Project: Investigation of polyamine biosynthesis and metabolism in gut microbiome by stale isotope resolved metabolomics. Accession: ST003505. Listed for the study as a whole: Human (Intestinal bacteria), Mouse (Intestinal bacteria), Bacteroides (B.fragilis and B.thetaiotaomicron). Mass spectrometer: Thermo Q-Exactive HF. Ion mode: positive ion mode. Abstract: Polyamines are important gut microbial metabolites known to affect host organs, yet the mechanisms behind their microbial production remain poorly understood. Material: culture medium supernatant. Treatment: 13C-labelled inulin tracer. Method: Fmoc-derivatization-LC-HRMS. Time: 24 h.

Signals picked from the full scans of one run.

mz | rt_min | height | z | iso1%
102.128 | 5.25 | 1.2e6 | 1 | 10
130.154 | 5.25 | 6.3e5 | - | -
139.112 | 5.26 | 1.8e6 | - | -
80.050 | 5.27 | 1.1e6 | - | -
114.092 | 5.27 | 2.4e6 | - | -
205.116 | 5.27 | 1.8e6 | - | -
201.102 | 5.28 | 9.8e5 | 1 | 14
277.174 | 5.29 | 5.8e5 | - | -
350.154 | 5.29 | 5.3e5 | - | -
301.089 | 5.29 | 5.0e5 | - | -
278.178 | 5.29 | 1.9e6 | - | -
280.193 | 5.30 | 1.9e6 | - | -
116.053 | 5.30 | 1.8e6 | - | -
279.190 | 5.30 | 6.3e5 | - | -
133.059 | 5.30 | 5.3e5 | - | -
149.045 | 5.31 | 5.9e5 | - | -
104.050 | 5.31 | 2.9e6 | - | -
137.132 | 5.31 | 8.3e5 | - | -
130.154 | 5.31 | 6.0e5 | - | -
114.092 | 5.33 | 2.6e6 | - | -
116.053 | 5.33 | 1.7e6 | - | -
319.165 | 5.33 | 7.8e5 | 1 | 21
398.171 | 5.33 | 5.5e5 | 1 | 25
127.112 | 5.34 | 8.0e5 | - | -
242.048 | 5.34 | 8.0e5 | 1 | 19
244.055 | 5.35 | 9.3e5 | 1 | 9
274.042 | 5.35 | 6.8e5 | - | -
238.065 | 5.35 | 5.7e5 | 1 | 12
248.049 | 5.37 | 1.4e6 | - | -
144.081 | 5.37 | 7.0e5 | - | -
266.060 | 5.37 | 5.7e5 | 1 | 14
433.122 | 5.39 | 6.6e5 | 1 | 25
115.112 | 5.39 | 1.1e6 | - | -
137.060 | 5.40 | 1.2e6 | 1 | 12
130.154 | 5.40 | 6.3e5 | - | -
129.127 | 5.40 | 8.4e5 | - | -
356.107 | 5.41 | 1.3e6 | 1 | 18
256.049 | 5.41 | 7.2e5 | - | -
367.050 | 5.41 | 5.9e5 | - | -
260.063 | 5.41 | 5.3e5 | - | -
114.092 | 5.41 | 2.4e6 | - | -
258.152 | 5.41 | 6.5e5 | - | -
167.118 | 5.42 | 1.0e6 | - | -
258.056 | 5.42 | 5.1e5 | - | -
102.128 | 5.43 | 1.1e6 | - | -
160.076 | 5.43 | 1.2e6 | 1 | 11
198.149 | 5.43 | 1.0e6 | - | -
274.155 | 5.43 | 5.5e5 | - | -
162.091 | 5.44 | 2.7e6 | 1 | 12
144.081 | 5.44 | 2.5e6 | 1 | 11
343.262 | 5.44 | 4.8e5 | - | -
352.169 | 5.44 | 1.3e6 | - | -
116.053 | 5.45 | 1.7e6 | - | -
345.268 | 5.45 | 7.4e5 | - | -
373.301 | 5.45 | 5.2e5 | - | -
268.118 | 5.46 | 1.4e6 | 1 | 16
102.128 | 5.47 | 1.2e6 | - | -
319.165 | 5.47 | 8.0e5 | - | -
130.154 | 5.48 | 5.2e5 | - | -
300.170 | 5.48 | 2.9e6 | 1 | 19
91.039 | 5.48 | 1.7e6 | 1 | 5
235.986 | 5.48 | 1.4e6 | 1 | 6
227.175 | 5.49 | 1.9e6 | - | -
114.092 | 5.50 | 2.7e6 | - | -
104.050 | 5.51 | 2.5e6 | - | -
81.070 | 5.51 | 2.3e6 | - | -
130.154 | 5.53 | 6.6e5 | - | -
144.138 | 5.54 | 6.0e5 | - | -
114.092 | 5.54 | 2.4e6 | - | -
81.070 | 5.54 | 2.1e6 | - | -
321.180 | 5.54 | 1.5e6 | 1 | 24
260.167 | 5.55 | 1.8e6 | - | -
231.169 | 5.55 | 7.5e5 | - | -
130.154 | 5.55 | 6.8e5 | - | -
183.121 | 5.55 | 6.5e5 | - | -
300.160 | 5.55 | 5.0e5 | - | -
259.164 | 5.55 | 5.0e5 | - | -
334.154 | 5.56 | 2.3e6 | 1 | 25
276.171 | 5.56 | 1.5e6 | - | -
80.050 | 5.58 | 1.2e6 | - | -
297.220 | 5.58 | 7.0e5 | - | -
261.179 | 5.59 | 7.9e5 | - | -
323.175 | 5.59 | 2.7e6 | 1 | 27
262.183 | 5.59 | 2.6e6 | - | -
343.147 | 5.59 | 2.3e6 | 1 | 19
136.021 | 5.59 | 1.7e6 | - | -
317.222 | 5.60 | 2.6e6 | 1 | 21
325.191 | 5.60 | 2.5e6 | 1 | 24
289.991 | 5.60 | 2.4e6 | 1 | 6
279.190 | 5.60 | 2.4e6 | - | -
81.070 | 5.60 | 2.2e6 | - | -
488.229 | 5.60 | 9.2e5 | 1 | 30
372.132 | 5.60 | 5.9e5 | - | -
233.185 | 5.60 | 5.1e5 | - | -
287.985 | 5.60 | 1.7e6 | 1 | 19
85.065 | 5.60 | 9.2e5 | - | -
130.008 | 5.60 | 6.5e5 | - | -
102.128 | 5.61 | 1.2e6 | - | -
385.144 | 5.62 | 5.4e5 | - | -
114.092 | 5.62 | 2.6e6 | - | -
